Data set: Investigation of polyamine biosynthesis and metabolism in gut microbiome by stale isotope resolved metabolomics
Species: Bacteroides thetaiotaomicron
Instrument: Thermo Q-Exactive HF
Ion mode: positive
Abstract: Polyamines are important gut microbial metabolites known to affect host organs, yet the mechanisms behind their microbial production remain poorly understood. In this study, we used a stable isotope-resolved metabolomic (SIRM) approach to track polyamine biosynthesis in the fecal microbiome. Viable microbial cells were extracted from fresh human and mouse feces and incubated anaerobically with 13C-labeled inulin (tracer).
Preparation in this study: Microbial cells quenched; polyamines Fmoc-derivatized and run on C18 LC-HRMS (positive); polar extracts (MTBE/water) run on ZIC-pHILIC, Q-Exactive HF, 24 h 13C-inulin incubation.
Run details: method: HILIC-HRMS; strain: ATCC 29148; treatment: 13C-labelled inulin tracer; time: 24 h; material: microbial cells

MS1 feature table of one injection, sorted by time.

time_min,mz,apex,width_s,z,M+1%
1.86,242.1749,2.7e5,12,-,-
1.87,472.2903,3.4e5,21,-,-
1.87,375.3215,3.3e5,12,-,-
1.87,359.3154,2.8e5,17,-,-
1.88,348.3105,3.9e5,13,-,-
1.89,315.2038,1.4e6,19,-,-
1.89,327.3368,7.9e5,13,-,-
1.89,457.2032,2.8e5,10,-,-
1.89,527.9952,2.6e5,17,-,-
1.90,324.2167,2.3e6,15,1,20
1.90,562.2854,8.9e5,15,-,-
1.90,284.2945,6.7e5,14,1,21
1.90,385.2732,6.6e5,21,2,37
1.90,416.2280,6.5e5,12,-,-
1.90,474.2689,5.7e5,15,-,-
1.90,389.1114,4.7e5,20,1,34
1.90,316.2843,3.7e5,10,-,-
1.90,512.9852,3.3e5,18,-,-
1.90,271.2264,3.2e5,11,-,-
1.90,473.2634,3.0e5,11,-,-
1.90,299.2578,2.6e5,13,-,-
1.91,293.1906,1.4e6,17,2,31
1.91,149.0233,1.1e6,17,-,-
1.91,416.2144,7.8e5,16,-,-
1.92,278.1855,9.9e5,15,2,43
1.92,256.2633,6.1e5,13,-,-
1.92,205.0859,3.4e5,16,-,-
1.94,590.3166,8.0e5,19,1,29
1.94,462.3785,4.9e5,17,-,-
1.94,445.2443,4.5e5,12,2,54
1.94,429.3076,4.1e5,9,1,33
1.94,412.1455,3.3e5,11,-,-
1.94,526.4209,3.0e5,15,1,35
1.94,358.3676,3.0e5,15,-,-
1.95,415.2111,3.0e6,16,-,-
1.95,315.7055,5.4e5,18,-,-
1.95,421.3169,4.2e5,15,-,-
1.95,532.3842,3.1e5,17,1,35
1.95,332.1193,2.7e5,15,-,-
1.96,460.2533,2.5e6,16,1,27
1.96,599.3899,1.1e6,25,1,37
1.96,534.2543,3.3e5,15,-,-
1.96,436.2539,3.3e5,11,-,-
1.96,395.1675,2.8e5,10,-,-
1.97,446.2745,2.3e6,13,1,26
1.97,265.1958,1.4e6,14,-,-
1.97,540.4381,1.2e6,15,1,35
1.97,423.1986,7.3e5,14,-,-
1.97,550.7921,7.0e5,11,-,-
1.97,573.8118,5.9e5,9,2,69
1.97,336.1649,5.2e5,9,-,-
1.97,508.3113,3.0e5,12,1,42
1.97,563.2891,2.8e5,15,-,-
1.97,449.2729,2.8e5,8,-,-
1.97,561.7832,2.7e5,8,-,-
1.97,452.2489,2.5e5,9,-,-
1.98,558.3283,1.0e6,9,1,33
1.98,563.3223,9.1e5,9,-,-
1.98,223.0636,4.5e5,14,-,-
1.99,358.2584,3.8e5,15,-,-
1.99,270.7220,3.7e5,14,-,-
1.99,257.1681,3.7e5,9,-,-
2.00,287.1963,3.3e5,8,-,-
2.00,330.3364,3.3e5,12,-,-
2.01,228.1957,2.8e6,9,1,14
2.01,308.1338,1.6e6,8,1,18
2.01,393.2855,8.6e5,17,-,-
2.01,273.2534,5.6e5,7,-,-
2.01,272.2218,4.7e5,8,-,-
2.01,344.2537,4.7e5,8,-,-
2.01,265.6976,4.4e5,12,-,-
2.01,434.3473,4.3e5,18,-,-
2.01,441.3073,3.9e5,9,-,-
2.01,338.1443,3.6e5,6,-,-
2.01,484.3741,3.4e5,11,-,-
2.01,294.6787,3.2e5,7,-,-
2.01,488.3578,2.6e5,18,-,-
2.01,345.1543,2.6e5,9,-,-
2.02,360.2377,2.8e6,10,1,19
2.02,376.2227,1.9e6,7,1,21
2.02,652.4022,1.7e6,7,1,37
2.02,362.1807,1.6e6,10,1,19
2.02,562.8208,1.5e6,10,1,22
2.02,427.2909,1.0e6,7,1,19
2.02,330.2385,7.5e5,6,1,20
2.02,663.3495,6.0e5,8,1,38
2.02,551.2951,5.5e5,11,2,40
2.02,434.2440,5.2e5,14,-,-
2.02,420.2485,4.4e5,13,-,-
2.02,588.3501,4.4e5,8,1,31
2.02,241.1545,3.9e5,8,-,-
2.02,627.3495,3.9e5,6,1,35
2.02,343.2588,3.9e5,14,-,-
2.02,473.2768,3.5e5,8,-,-
2.02,159.0652,3.5e5,11,-,-
2.02,401.2756,3.3e5,6,-,-
2.02,504.2801,3.1e5,15,-,-
2.02,330.2272,2.6e5,12,-,-
2.03,326.7048,3.0e6,6,2,34
2.03,289.2483,1.4e6,4,1,16
2.03,273.1807,4.3e5,6,-,-
2.03,602.2636,3.3e5,6,1,44
2.03,356.2177,2.6e5,4,-,-
2.03,337.6958,2.6e5,6,-,-
2.04,346.2223,2.9e6,8,-,-
2.04,540.3079,1.0e6,7,2,63
2.04,574.2858,6.3e5,18,-,-
2.04,674.3841,5.0e5,7,1,41
2.04,419.7262,4.5e5,6,2,31
2.04,154.0863,3.1e5,16,-,-
2.04,291.1800,2.7e5,6,-,-
2.04,310.1487,2.6e5,5,-,-
2.05,226.1800,2.6e6,6,1,12
2.05,463.2547,1.3e6,6,1,24
2.05,439.2907,1.2e6,6,1,20
2.05,279.1700,1.2e6,5,1,15
2.05,342.2384,1.2e6,7,1,23
2.05,491.2860,9.5e5,6,1,24
2.05,564.3585,4.7e5,8,-,-
2.05,266.1725,4.1e5,6,-,-
2.05,399.3101,2.7e5,24,-,-
2.05,619.2892,2.5e5,4,-,-
2.06,316.2214,1.2e6,7,-,-
2.06,520.3325,1.0e6,8,1,28
2.06,444.2811,3.8e5,8,-,-
2.06,427.2544,3.2e5,8,-,-
2.07,476.3063,1.8e6,8,1,25
2.07,485.3583,1.2e6,19,1,33
2.07,576.3501,7.7e5,7,1,39
2.08,388.2538,2.9e6,7,-,-
2.08,432.2800,2.7e6,8,1,20
2.08,360.1947,1.4e6,8,1,17
2.08,477.2705,1.4e6,8,1,24
2.08,530.2974,1.3e6,8,1,30
2.08,553.3341,8.4e5,8,1,30
2.08,399.2599,4.3e5,9,-,-
2.09,496.2760,4.1e5,8,-,-
2.10,485.2353,9.4e5,11,1,24
2.10,356.1922,2.9e5,9,-,-
2.10,730.3587,2.6e5,10,-,-
2.11,255.1451,1.5e6,10,1,12
2.11,328.2228,1.5e6,9,1,16
2.11,332.1814,1.1e6,9,-,-
2.11,348.1764,9.8e5,10,1,29
2.11,326.1821,8.9e5,9,-,-
2.11,469.2405,8.0e5,9,-,-
2.11,383.2036,7.2e5,8,-,-
2.11,387.2235,6.2e5,9,-,-
2.11,330.2021,6.1e5,9,-,-
2.11,400.2187,5.9e5,9,-,-
2.11,635.3397,5.8e5,10,1,44
2.11,369.1877,5.5e5,7,-,-
2.11,411.2599,5.0e5,13,-,-
2.11,497.2713,4.5e5,9,-,-
2.11,455.2264,4.4e5,7,-,-
2.11,511.2511,4.2e5,9,-,-
2.11,526.2621,4.1e5,8,-,-
2.11,570.2892,3.8e5,7,-,-
2.11,384.1871,3.7e5,9,-,-
2.11,655.3412,3.5e5,8,-,-
2.11,582.3244,3.4e5,10,-,-
2.11,569.2931,3.3e5,9,-,-
2.11,403.2546,3.2e5,9,-,-
2.11,345.1756,3.2e5,9,-,-
2.11,397.2206,2.8e5,8,-,-
2.11,471.2199,2.7e5,10,-,-
2.11,511.2874,2.7e5,7,-,-
2.11,700.3508,2.7e5,9,-,-
2.11,273.1635,2.6e5,11,-,-
2.12,217.1547,2.9e6,10,1,11
2.12,269.1607,2.6e6,8,1,14
2.12,344.2277,2.5e6,7,1,15
2.12,366.2134,2.3e6,9,1,20
2.12,343.1974,2.2e6,9,1,16
2.12,288.1916,1.9e6,9,1,14
2.12,316.1874,1.8e6,9,-,-
2.12,302.1961,1.8e6,9,-,-
2.12,385.2443,1.7e6,9,1,18
2.12,344.1816,1.6e6,11,1,14
2.12,332.2177,1.2e6,9,1,14
2.12,421.2078,1.2e6,9,1,37
2.12,475.2221,1.1e6,10,1,20
2.12,290.1708,1.1e6,10,-,-
2.12,444.2448,1.0e6,10,-,-
2.12,539.3186,9.4e5,9,1,22
2.12,372.1877,8.7e5,10,-,-
2.12,364.1862,7.7e5,11,-,-
2.12,351.1754,6.8e5,9,-,-
2.12,284.1349,6.7e5,14,-,-
2.12,471.2567,6.6e5,9,-,-
2.12,274.1759,6.6e5,10,-,-
2.12,491.2502,6.6e5,9,-,-
2.12,365.1915,6.5e5,9,-,-
2.12,429.2343,6.5e5,10,-,-
2.12,563.2613,6.3e5,9,1,34
2.12,220.1372,6.2e5,10,-,-
2.12,302.2071,6.0e5,10,-,-
2.12,267.1085,5.7e5,20,-,-
2.12,393.2230,5.6e5,6,-,-
2.12,373.2079,5.5e5,9,-,-
2.12,508.2524,5.4e5,8,-,-
2.12,304.1864,5.4e5,10,-,-
2.12,346.1975,5.4e5,10,-,-
2.12,604.2976,5.3e5,9,-,-
2.12,417.2333,5.2e5,8,-,-
2.12,554.2940,4.9e5,9,-,-
2.12,281.1607,4.7e5,7,-,-
2.12,389.2398,4.7e5,9,-,-
2.12,674.3507,4.5e5,10,-,-
2.12,525.3390,4.5e5,10,-,-
2.12,419.2133,4.3e5,10,-,-
2.12,405.1979,4.2e5,9,-,-
2.12,368.2294,4.0e5,7,-,-
2.12,326.2070,4.0e5,10,-,-
2.12,245.1328,3.9e5,8,-,-
2.12,556.3091,3.9e5,9,-,-
2.12,265.1545,3.8e5,10,-,-
2.12,499.2525,3.8e5,10,-,-
2.12,222.1122,3.7e5,19,-,-
2.12,525.2669,3.7e5,13,-,-
2.12,280.1290,3.5e5,10,-,-
2.12,430.1933,3.5e5,11,-,-
2.12,362.1920,3.4e5,9,-,-
2.12,524.2464,3.4e5,7,-,-
2.12,571.2529,3.4e5,7,-,-
2.12,612.2988,3.3e5,10,-,-
2.12,514.2865,3.2e5,8,-,-
2.12,312.1664,3.2e5,8,-,-
2.12,522.2557,3.1e5,8,-,-
2.12,394.1969,3.0e5,9,-,-
2.12,262.1397,3.0e5,14,-,-
2.12,234.1336,3.0e5,19,-,-
2.12,433.2657,3.0e5,10,-,-
2.12,553.2614,2.9e5,10,-,-
2.12,331.1604,2.9e5,12,-,-
2.12,327.1660,2.9e5,10,-,-
2.12,440.2136,2.8e5,12,-,-
2.12,470.2611,2.8e5,6,-,-
2.12,550.2509,2.7e5,9,-,-
2.12,472.2755,2.7e5,8,-,-
2.12,388.1824,2.7e5,12,-,-
2.12,392.1822,2.7e5,8,-,-
2.13,233.1495,3.0e6,10,1,11
2.13,451.2182,1.4e6,9,1,23
2.13,472.2403,1.1e6,9,1,22
2.13,317.1816,1.0e6,9,-,-
2.13,375.1876,1.0e6,10,1,37
2.13,245.1495,6.3e5,10,-,-
2.13,389.2025,6.2e5,9,-,-
2.13,320.1813,6.0e5,9,-,-
2.13,361.2079,5.9e5,10,-,-
2.13,360.2125,5.7e5,9,-,-
2.13,393.2097,4.7e5,5,-,-
2.13,374.6884,4.7e5,10,-,-
2.13,437.2358,4.6e5,5,-,-
2.13,504.2626,4.4e5,13,-,-
2.13,300.1914,4.3e5,6,-,-
2.13,447.2450,4.2e5,7,-,-
2.13,268.1273,4.1e5,6,-,-
2.13,403.2184,3.8e5,9,-,-
2.13,527.2830,3.8e5,10,-,-
2.13,446.2605,3.6e5,10,-,-
2.13,308.1583,3.4e5,7,-,-
2.13,481.2614,3.3e5,5,-,-
2.13,288.1552,3.2e5,9,-,-
2.13,395.2032,3.2e5,9,-,-
2.13,426.2013,3.1e5,12,-,-
2.13,440.2509,3.1e5,8,-,-
2.13,428.2138,3.1e5,9,-,-
2.13,412.2188,3.0e5,9,-,-
2.13,436.2161,3.0e5,5,-,-
2.13,486.2562,2.9e5,9,-,-
2.13,402.2341,2.8e5,10,-,-
2.13,435.2238,2.6e5,9,-,-
2.13,407.2263,2.5e5,7,-,-
2.14,261.1444,3.2e6,10,1,13
2.14,260.1604,2.9e6,10,1,13
2.14,272.1603,2.5e6,10,-,-
2.14,227.1026,2.3e6,12,1,13
2.14,301.1504,1.4e6,12,-,-
2.14,286.1395,1.4e6,18,-,-
2.14,318.1657,1.4e6,10,-,-
2.14,329.1816,1.3e6,9,1,13
2.14,345.2131,1.2e6,10,-,-
2.14,414.2344,1.2e6,9,1,21
2.14,330.1656,1.1e6,10,-,-
2.14,204.1230,1.1e6,9,-,-
2.14,223.1076,1.1e6,11,-,-
2.14,247.1113,1.0e6,11,-,-
2.14,277.1180,9.2e5,10,-,-
2.14,276.1553,8.3e5,9,-,-
2.14,300.1552,8.2e5,10,-,-
2.14,359.2286,7.6e5,9,-,-
2.14,249.1268,7.4e5,10,-,-
2.14,359.1920,7.4e5,11,-,-
2.14,303.1661,7.2e5,10,-,-
2.14,343.1610,7.1e5,10,-,-
2.14,304.1327,7.0e5,10,-,-
2.14,347.1919,7.0e5,10,-,-
2.14,295.1287,6.9e5,10,-,-
2.14,375.2234,6.9e5,10,-,-
2.14,378.2020,6.5e5,10,1,37
2.14,428.2493,6.2e5,9,-,-
2.14,340.1978,6.0e5,7,-,-
2.14,294.1445,5.8e5,9,-,-
2.14,397.2071,5.7e5,9,-,-
2.14,315.1658,5.6e5,12,-,-
2.14,253.1293,5.5e5,24,-,-
2.14,253.1183,5.5e5,12,-,-
2.14,373.1715,5.2e5,14,-,-
2.14,442.2657,5.1e5,10,-,-
2.14,267.1338,4.9e5,10,-,-
2.14,221.0955,4.7e5,9,-,-
2.14,318.2021,4.5e5,8,-,-
2.14,582.2866,4.5e5,7,-,-
2.14,331.1968,4.4e5,10,-,-
2.14,355.1608,4.2e5,12,-,-
2.14,316.1505,4.0e5,10,-,-
2.14,542.2577,3.9e5,10,-,-
2.14,576.3025,3.8e5,12,-,-
2.14,306.1664,3.8e5,9,-,-
2.14,270.1447,3.8e5,14,-,-
2.14,430.2296,3.7e5,9,-,-
2.14,380.1929,3.5e5,9,-,-
2.14,326.1705,3.4e5,10,-,-
2.14,312.1916,3.2e5,9,-,-
2.14,358.1610,3.2e5,12,-,-
2.14,333.1760,3.1e5,12,-,-
2.14,256.1753,2.9e5,11,-,-
2.14,367.1958,2.9e5,6,-,-
2.14,458.2243,2.9e5,8,-,-
2.14,431.2134,2.9e5,10,-,-
2.14,352.1495,2.7e5,5,-,-
2.14,319.1607,2.7e5,10,-,-
2.14,532.7719,2.7e5,6,-,-
2.14,340.1864,2.6e5,11,-,-
2.14,433.2277,2.6e5,7,-,-
2.15,294.1545,2.2e6,12,-,-
2.15,304.1501,1.7e6,11,-,-
2.15,282.1341,1.1e6,9,-,-
2.15,232.1291,1.0e6,12,-,-
2.15,334.1607,1.0e6,10,-,-
2.15,302.1708,1.0e6,9,-,-
2.15,328.1390,9.9e5,10,1,23
2.15,455.2114,8.7e5,11,1,23
2.15,190.1073,8.0e5,13,-,-
2.15,357.1764,8.0e5,10,-,-
2.15,237.1233,7.5e5,9,-,-
2.15,274.1396,7.2e5,13,-,-
2.15,261.0903,7.0e5,10,-,-
2.15,332.6579,7.0e5,13,-,-
2.15,361.1715,6.4e5,10,-,-
2.15,238.1073,5.8e5,11,-,-
2.15,188.1281,5.8e5,20,-,-
2.15,220.1179,5.7e5,14,-,-
2.15,488.2337,5.6e5,9,-,-
2.15,414.1979,5.6e5,10,-,-
2.15,337.6788,5.1e5,12,2,56
2.15,401.2029,4.7e5,9,-,-
2.15,544.7722,4.4e5,12,2,51
2.15,242.1133,4.3e5,17,-,-
2.15,259.1288,4.2e5,11,-,-
2.15,347.1557,4.1e5,10,-,-
2.15,281.1130,4.1e5,12,-,-
2.15,381.1868,4.1e5,9,-,-
2.15,314.1707,4.1e5,10,-,-
2.15,501.2671,4.0e5,8,-,-
2.15,587.2641,3.8e5,7,-,-
2.15,446.2428,3.7e5,13,-,-
2.15,575.2821,3.6e5,14,-,-
2.15,239.1488,3.6e5,10,-,-
2.15,446.2249,3.6e5,10,-,-
2.15,371.1921,3.6e5,10,-,-
2.15,174.1125,3.5e5,15,-,-
2.15,391.1822,3.3e5,12,-,-
2.15,457.2415,3.1e5,6,-,-
2.15,387.1872,3.0e5,11,-,-
2.15,303.1998,2.9e5,7,-,-
2.15,275.1601,2.8e5,7,-,-
2.15,232.1180,2.6e5,18,-,-
2.15,276.1442,2.6e5,14,-,-
2.15,383.1913,2.6e5,9,-,-
2.15,568.2723,2.6e5,11,-,-
2.15,342.1769,2.5e5,14,-,-
2.16,192.0689,2.8e5,15,-,-
2.17,339.1649,3.0e5,5,-,-
2.18,263.1733,3.9e5,15,-,-
2.19,279.1339,9.4e5,15,-,-
2.19,290.1345,5.6e5,13,-,-
2.19,333.1557,5.3e5,11,-,-
2.19,231.1171,4.5e5,23,-,-
2.19,248.1321,4.3e5,12,-,-
2.19,207.0798,3.3e5,13,-,-
2.19,289.1505,2.8e5,14,-,-
2.20,201.0869,2.6e6,17,1,10
2.20,205.1183,1.3e6,13,-,-
2.20,213.0870,5.2e5,17,-,-
2.20,223.6251,3.2e5,12,-,-
2.20,576.8027,3.0e5,12,-,-
2.20,504.7623,3.0e5,8,-,-
